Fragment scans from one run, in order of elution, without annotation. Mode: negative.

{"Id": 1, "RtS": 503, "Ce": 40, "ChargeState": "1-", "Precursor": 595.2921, "data": {"78.9579": 534, "80.9344": 50, "96.9692": 161, "102.0882": 52, "135.1542": 61, "152.9948": 732, "171.0074": 98, "214.8919": 711, "223.0040": 59, "241.0146": 105, "277.2215": 208, "279.2353": 68, "300.9832": 181, "349.1418": 66, "527.2874": 440, "595.2904": 1000}}

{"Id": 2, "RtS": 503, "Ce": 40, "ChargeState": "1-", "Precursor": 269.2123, "data": {"54.0832": 41, "59.0130": 108, "104.9836": 45, "132.9801": 115, "153.1672": 37, "154.9931": 75, "164.9976": 48, "182.9886": 46, "197.1918": 42, "200.8823": 82, "218.0595": 110, "218.0862": 159, "225.0582": 55, "228.9883": 219, "233.8313": 43, "240.9890": 45, "248.9967": 215, "251.2037": 46, "269.2126": 1000}}

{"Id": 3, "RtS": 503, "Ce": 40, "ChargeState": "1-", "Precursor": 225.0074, "data": {"59.0130": 35, "71.0132": 33, "74.9903": 74, "89.0233": 217, "150.9898": 41, "157.0127": 91, "176.9987": 33, "179.0569": 40, "204.9893": 206, "208.9556": 33, "208.9760": 769, "225.0075": 1000}}

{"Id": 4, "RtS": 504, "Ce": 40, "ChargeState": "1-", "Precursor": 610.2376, "data": {"78.9588": 196, "159.1894": 189, "271.2715": 174, "300.9760": 1000, "301.0171": 373, "474.2686": 276, "561.1680": 173}}

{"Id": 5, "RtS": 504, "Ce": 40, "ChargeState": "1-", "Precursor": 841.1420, "data": {"158.9425": 307, "170.9070": 312, "217.0592": 268, "221.7426": 630, "300.9737": 1000, "301.0290": 436, "398.2260": 301, "804.0893": 330}}

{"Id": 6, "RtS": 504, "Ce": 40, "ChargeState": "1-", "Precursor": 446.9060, "data": {"146.9603": 481, "174.9555": 1000, "225.0070": 70, "242.9435": 471, "300.9762": 57, "310.9296": 74}}

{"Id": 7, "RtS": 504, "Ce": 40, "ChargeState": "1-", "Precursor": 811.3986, "data": {"62.3257": 74, "62.4153": 87, "63.3044": 62, "89.4231": 83, "115.6612": 68, "214.8028": 1000, "300.9840": 280, "419.7360": 70}}

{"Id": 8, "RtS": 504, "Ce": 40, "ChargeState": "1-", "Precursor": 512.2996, "data": {"76.9702": 79, "102.9566": 157, "161.1032": 92, "227.2012": 1000, "300.9867": 501, "342.1908": 95, "375.0037": 83, "452.2791": 730}}

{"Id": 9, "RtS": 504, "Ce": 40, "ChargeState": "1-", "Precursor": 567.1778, "data": {"89.9470": 61, "112.9845": 516, "130.9842": 129, "158.9781": 401, "170.9007": 71, "214.1532": 1000, "226.9692": 184, "230.0278": 62, "294.8888": 72, "294.9589": 115, "300.9704": 95, "301.0103": 156, "363.2213": 159}}

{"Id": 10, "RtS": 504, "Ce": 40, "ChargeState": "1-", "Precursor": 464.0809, "data": {"151.8790": 84, "214.0840": 94, "214.1246": 393, "214.1636": 413, "214.1984": 122, "221.7458": 225, "221.7680": 123, "300.9846": 181, "363.0279": 324, "378.0489": 194, "391.0180": 94, "406.0446": 233, "434.0419": 245, "449.0569": 456, "464.0813": 1000}}

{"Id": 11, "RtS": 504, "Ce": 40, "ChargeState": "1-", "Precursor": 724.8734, "data": {"56.9902": 115, "214.1282": 1000, "214.1542": 865, "300.9766": 448, "387.3207": 155}}

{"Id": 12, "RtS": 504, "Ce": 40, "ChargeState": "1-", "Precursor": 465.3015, "data": {"59.0131": 40, "81.0341": 43, "113.1052": 38, "123.0450": 77, "150.1986": 36, "245.8295": 37, "266.1344": 34, "300.9739": 78, "301.0085": 71, "331.0851": 40, "331.6912": 40, "450.0654": 79, "465.2999": 1000}}

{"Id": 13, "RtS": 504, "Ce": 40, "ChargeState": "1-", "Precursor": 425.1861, "data": {"84.0359": 59, "112.9857": 115, "119.0839": 74, "174.9573": 116, "214.2206": 1000, "227.2031": 112, "228.2082": 215, "242.0952": 70, "288.9406": 122, "300.9758": 167, "379.1849": 162}}

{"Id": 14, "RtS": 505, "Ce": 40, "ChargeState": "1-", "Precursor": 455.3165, "data": {"67.9966": 95, "112.9846": 1000, "114.9898": 357, "152.9951": 109, "162.9856": 112, "180.9742": 141, "227.2028": 252, "248.9629": 259, "250.9676": 235, "290.9897": 137, "300.9862": 409, "387.2166": 218, "411.3339": 294, "435.0117": 113}}

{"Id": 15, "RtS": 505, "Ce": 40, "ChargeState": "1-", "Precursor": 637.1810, "data": {"50.9448": 84, "112.9854": 125, "215.7491": 1000, "300.9896": 283, "459.0996": 99, "491.8393": 98}}

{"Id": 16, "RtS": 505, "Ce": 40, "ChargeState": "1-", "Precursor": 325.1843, "data": {"75.0080": 16, "98.9038": 14, "183.0117": 101, "197.0276": 175, "198.0373": 31, "230.0276": 28, "257.2163": 18, "264.9911": 31, "300.9825": 85, "304.9869": 45, "325.1845": 1000}}

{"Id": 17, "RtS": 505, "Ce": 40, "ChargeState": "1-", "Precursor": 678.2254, "data": {"58.0698": 245, "78.9585": 240, "124.8369": 285, "244.7550": 274, "300.9939": 1000}}

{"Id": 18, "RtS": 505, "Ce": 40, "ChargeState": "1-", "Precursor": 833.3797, "data": {"215.9478": 1000, "215.9738": 271, "279.2341": 170, "300.9886": 362, "359.4325": 103, "738.0060": 158, "766.8704": 115}}

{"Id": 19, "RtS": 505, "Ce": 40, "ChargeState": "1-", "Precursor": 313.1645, "data": {"91.0220": 31, "129.0173": 22, "146.9618": 35, "174.9570": 39, "176.9608": 42, "178.9922": 20, "183.0132": 40, "184.0166": 87, "185.0098": 313, "251.2409": 80, "252.9930": 47, "264.9903": 24, "272.9999": 37, "281.9708": 20, "293.0016": 36, "295.2318": 84, "300.9659": 74, "301.0104": 93, "313.1681": 1000}}

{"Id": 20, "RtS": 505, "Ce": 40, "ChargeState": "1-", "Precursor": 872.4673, "data": {"67.0968": 128, "112.9850": 217, "144.0224": 152, "159.1455": 241, "300.9642": 415, "301.0066": 1000, "432.8876": 159, "710.6169": 174, "710.7400": 300}}

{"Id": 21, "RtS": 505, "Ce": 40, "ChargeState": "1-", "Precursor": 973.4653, "data": {"93.1238": 443, "123.9728": 485, "221.7428": 1000, "221.7644": 563, "232.8995": 478, "300.9714": 933, "301.0242": 891, "335.3112": 589, "635.6303": 477, "710.7821": 561, "769.5178": 458, "791.7449": 526, "931.6617": 561}}

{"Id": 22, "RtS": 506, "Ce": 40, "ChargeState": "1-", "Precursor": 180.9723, "data": {"112.9845": 1000}}

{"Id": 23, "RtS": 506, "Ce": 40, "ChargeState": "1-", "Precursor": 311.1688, "data": {"118.9651": 22, "146.9603": 147, "170.0037": 16, "174.9555": 271, "183.0115": 371, "242.9432": 20, "311.1689": 1000}}

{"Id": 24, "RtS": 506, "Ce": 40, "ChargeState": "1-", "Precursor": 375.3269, "data": {"81.0342": 19, "102.9557": 193, "112.9842": 36, "170.9453": 21, "213.8197": 65, "213.8460": 48, "238.9310": 48, "300.9679": 13, "301.0097": 19, "314.9900": 12, "331.3416": 12, "333.3164": 60, "334.9972": 10, "354.9856": 10, "375.3271": 1000}}

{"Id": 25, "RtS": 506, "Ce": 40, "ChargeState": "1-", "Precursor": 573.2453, "data": {"68.0447": 56, "78.8803": 60, "78.9586": 106, "88.1038": 77, "102.9566": 69, "113.9474": 70, "146.9608": 79, "152.9969": 109, "164.9287": 183, "174.9576": 177, "232.9185": 90, "277.2173": 857, "300.9045": 108, "300.9855": 364, "336.9401": 80, "391.3936": 72, "505.2574": 1000}}

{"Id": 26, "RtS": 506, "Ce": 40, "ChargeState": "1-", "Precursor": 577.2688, "data": {"79.9568": 58, "80.9640": 293, "94.9804": 118, "146.9603": 214, "148.9917": 51, "152.9861": 88, "164.9864": 52, "174.9555": 390, "221.7496": 101, "225.0099": 113, "236.9506": 151, "300.9821": 78, "304.9130": 326, "323.7355": 43, "461.7297": 44, "470.9820": 52, "577.2688": 1000}}

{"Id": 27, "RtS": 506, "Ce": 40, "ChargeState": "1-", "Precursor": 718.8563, "data": {"165.8578": 129, "300.9870": 1000, "395.6526": 124, "710.2302": 249}}

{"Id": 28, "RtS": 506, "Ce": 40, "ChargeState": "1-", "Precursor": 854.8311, "data": {"68.0489": 47, "213.8842": 1000, "214.9935": 54, "300.9868": 258, "301.0215": 53, "350.3660": 55, "504.6861": 65}}

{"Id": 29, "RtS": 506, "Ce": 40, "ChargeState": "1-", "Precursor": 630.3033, "data": {"66.8838": 248, "112.9855": 1000, "300.9738": 866, "301.0156": 534, "429.4400": 276, "621.9966": 267}}

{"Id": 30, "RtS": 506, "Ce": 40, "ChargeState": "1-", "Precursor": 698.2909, "data": {"112.9855": 271, "300.9740": 1000, "301.0161": 592, "513.6143": 203}}

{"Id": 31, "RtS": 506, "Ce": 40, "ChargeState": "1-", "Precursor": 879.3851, "data": {"63.0085": 304, "100.9887": 316, "217.1488": 339, "300.9925": 1000, "363.7845": 351}}

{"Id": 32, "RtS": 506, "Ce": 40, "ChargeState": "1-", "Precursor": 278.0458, "data": {"69.9493": 31, "197.1636": 37, "215.9476": 276, "215.9737": 70, "232.0547": 36, "248.0477": 203, "278.0459": 1000}}

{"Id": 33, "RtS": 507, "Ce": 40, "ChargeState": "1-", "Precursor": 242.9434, "data": {"118.9653": 151, "146.9604": 728, "174.9555": 1000}}

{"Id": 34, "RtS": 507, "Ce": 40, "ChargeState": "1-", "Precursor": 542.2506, "data": {"78.9579": 368, "140.0128": 46, "152.9951": 84, "171.0060": 93, "196.0380": 70, "277.2175": 517, "474.2629": 1000}}

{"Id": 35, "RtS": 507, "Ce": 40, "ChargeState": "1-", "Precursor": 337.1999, "data": {"57.0332": 40, "59.0127": 328, "71.0128": 57, "197.1909": 186, "269.2125": 1000, "337.2002": 540}}

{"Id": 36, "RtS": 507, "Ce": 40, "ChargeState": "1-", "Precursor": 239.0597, "data": {"74.9897": 50, "91.0210": 74, "102.9557": 400, "215.0371": 97, "223.0282": 1000}}

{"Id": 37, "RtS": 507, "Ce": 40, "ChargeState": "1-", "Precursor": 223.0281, "data": {"74.9896": 76, "92.9946": 5, "93.0002": 22, "116.9960": 11, "149.0086": 76, "154.9953": 9, "182.9870": 14, "202.9926": 12, "206.9966": 35, "223.0279": 1000}}

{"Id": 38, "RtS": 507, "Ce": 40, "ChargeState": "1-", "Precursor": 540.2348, "data": {"60.0257": 47, "78.9579": 663, "96.9693": 58, "152.9949": 1000, "174.9792": 75, "192.9904": 40, "216.0617": 256, "216.0871": 65, "262.0147": 97, "277.2225": 81, "280.0236": 61, "300.9846": 89, "453.2069": 70, "540.2348": 925}}

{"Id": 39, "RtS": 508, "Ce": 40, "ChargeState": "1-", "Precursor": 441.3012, "data": {"52.8969": 10, "63.9060": 10, "122.0369": 16, "135.9906": 11, "146.9602": 93, "159.1997": 13, "166.0969": 12, "174.9558": 140, "183.0125": 29, "201.2228": 10, "236.9487": 39, "300.9819": 74, "304.9121": 102, "311.1700": 61, "355.3026": 18, "371.2960": 37, "397.3138": 69, "399.2911": 41, "420.9833": 14, "441.3019": 1000}}

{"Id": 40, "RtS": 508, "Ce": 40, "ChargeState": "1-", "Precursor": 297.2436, "data": {"157.0882": 5, "160.9766": 5, "251.2412": 5, "256.9888": 6, "279.2326": 21, "295.2322": 5, "297.2436": 1000}}

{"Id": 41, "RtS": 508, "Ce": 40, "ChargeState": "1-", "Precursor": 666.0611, "data": {"71.0035": 68, "214.7545": 1000, "300.9901": 247, "666.0596": 775}}

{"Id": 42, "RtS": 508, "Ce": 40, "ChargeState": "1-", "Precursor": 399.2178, "data": {"78.9582": 42, "92.9283": 54, "97.9999": 224, "99.0084": 153, "158.9148": 34, "194.9240": 41, "253.9145": 38, "262.9957": 46, "299.2025": 80, "300.9764": 163, "301.2175": 275, "327.2374": 35, "330.9848": 46, "338.9938": 75, "353.1640": 260, "355.2314": 59, "356.8925": 37, "358.9962": 46, "379.0004": 42, "399.2182": 1000}}

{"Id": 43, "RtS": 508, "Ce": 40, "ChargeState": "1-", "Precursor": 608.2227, "data": {"64.9894": 135, "78.9579": 732, "123.0428": 172, "152.9947": 1000, "241.8140": 167, "301.0054": 494, "540.2344": 893, "543.7157": 167, "606.1645": 177}}

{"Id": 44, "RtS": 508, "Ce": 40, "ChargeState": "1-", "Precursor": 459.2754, "data": {"65.0118": 106, "66.9631": 125, "98.0003": 203, "99.0076": 224, "299.2042": 180, "300.9799": 979, "340.1014": 117, "399.2176": 1000, "443.7849": 131, "459.2736": 159}}

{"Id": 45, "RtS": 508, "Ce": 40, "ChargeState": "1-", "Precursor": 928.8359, "data": {"84.8847": 113, "300.9891": 1000, "354.1134": 123, "391.1192": 126, "558.8755": 135, "654.3951": 160, "709.6356": 235, "783.0607": 143}}

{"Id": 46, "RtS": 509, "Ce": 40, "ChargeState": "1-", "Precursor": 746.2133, "data": {"78.9578": 247, "152.9948": 193, "214.7618": 117, "214.7882": 188, "255.2328": 490, "256.2357": 105, "279.2329": 1000, "280.2372": 172, "281.2498": 164, "282.2529": 153, "300.9948": 81}}

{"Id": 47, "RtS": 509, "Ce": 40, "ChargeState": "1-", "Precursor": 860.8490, "data": {"66.9471": 136, "67.9334": 135, "146.1457": 154, "212.2468": 164, "279.2345": 161, "301.0023": 1000, "307.9034": 166, "417.2345": 144, "436.0310": 161, "634.1116": 155, "710.2419": 396}}

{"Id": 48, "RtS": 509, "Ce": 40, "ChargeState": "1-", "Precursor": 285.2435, "data": {"74.0240": 68, "78.9583": 32, "117.9607": 20, "120.9605": 106, "148.9560": 247, "178.9928": 47, "204.9915": 25, "216.9455": 54, "216.9921": 54, "224.9979": 25, "236.9981": 27, "239.2397": 47, "244.9871": 86, "264.9880": 112, "285.2436": 1000}}

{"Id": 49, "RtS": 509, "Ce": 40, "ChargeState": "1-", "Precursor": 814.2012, "data": {"215.7470": 1000, "279.2371": 153, "300.9914": 311, "319.7755": 109}}

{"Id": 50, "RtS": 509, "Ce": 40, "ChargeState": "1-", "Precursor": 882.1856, "data": {"75.0059": 433, "91.9736": 447, "156.0532": 454, "221.7422": 1000, "221.7642": 485, "278.9504": 488, "300.9706": 845, "301.0208": 781, "722.6562": 583, "820.1403": 446}}

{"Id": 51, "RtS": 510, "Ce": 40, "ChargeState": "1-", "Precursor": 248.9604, "data": {"112.9845": 1000}}

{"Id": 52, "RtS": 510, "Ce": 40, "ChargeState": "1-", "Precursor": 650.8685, "data": {"62.5670": 280, "75.1214": 99, "174.9568": 181, "300.9888": 1000, "441.9630": 114}}

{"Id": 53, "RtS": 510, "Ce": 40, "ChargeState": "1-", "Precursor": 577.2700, "data": {"80.9640": 364, "94.9801": 110, "108.9519": 79, "146.9603": 370, "174.9552": 635, "235.1124": 77, "236.9512": 203, "300.9817": 515, "304.9136": 729, "344.3188": 79, "372.9238": 112, "437.4857": 76, "441.3055": 102, "463.2888": 170, "511.9448": 78, "577.2703": 1000}}

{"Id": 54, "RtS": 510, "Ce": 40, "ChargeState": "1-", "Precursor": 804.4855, "data": {"69.9897": 66, "78.9585": 130, "215.0914": 805, "254.7269": 69, "255.2324": 366, "279.2368": 110, "281.2490": 1000, "300.9770": 194, "744.5621": 96}}

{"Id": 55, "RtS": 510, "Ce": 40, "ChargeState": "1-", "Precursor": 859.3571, "data": {"78.9585": 130, "79.9380": 119, "112.9855": 116, "216.8010": 1000, "279.2369": 190, "300.9984": 331, "673.8182": 127}}

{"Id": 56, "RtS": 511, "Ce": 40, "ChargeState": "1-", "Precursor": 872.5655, "data": {"137.8967": 53, "151.1878": 57, "213.7527": 1000, "300.9657": 89, "301.0061": 212, "484.6641": 65, "673.9914": 71}}

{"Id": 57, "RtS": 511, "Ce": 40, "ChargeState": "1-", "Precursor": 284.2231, "data": {"74.0236": 1000, "240.2367": 84, "284.2238": 960}}

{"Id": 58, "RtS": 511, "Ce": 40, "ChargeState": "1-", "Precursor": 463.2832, "data": {"102.9487": 8, "122.0364": 32, "123.0450": 5, "135.0457": 11, "146.9392": 6, "190.9303": 7, "213.8059": 30, "213.8326": 21, "300.9970": 15, "317.2529": 5, "371.3011": 9, "377.2911": 8, "417.2778": 6, "419.2942": 19, "421.2728": 28, "463.2835": 1000}}

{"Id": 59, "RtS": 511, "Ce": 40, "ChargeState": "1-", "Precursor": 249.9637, "data": {"112.9846": 1000, "113.9880": 994, "128.0006": 42, "181.9774": 62}}

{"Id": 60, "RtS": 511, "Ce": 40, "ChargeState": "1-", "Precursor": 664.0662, "data": {"60.0431": 100, "117.8455": 109, "138.9447": 105, "184.0400": 117, "301.0005": 796, "439.2416": 112, "543.0312": 109, "622.4002": 127, "664.0662": 1000}}

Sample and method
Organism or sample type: Triticum aestivum
Instrument: Thermo Q Exactive HF-X Orbitrap
Material: grain
Method: negative polarity, C18
Strain: Zhoumai 22
Extract: 80% methanol
Sample: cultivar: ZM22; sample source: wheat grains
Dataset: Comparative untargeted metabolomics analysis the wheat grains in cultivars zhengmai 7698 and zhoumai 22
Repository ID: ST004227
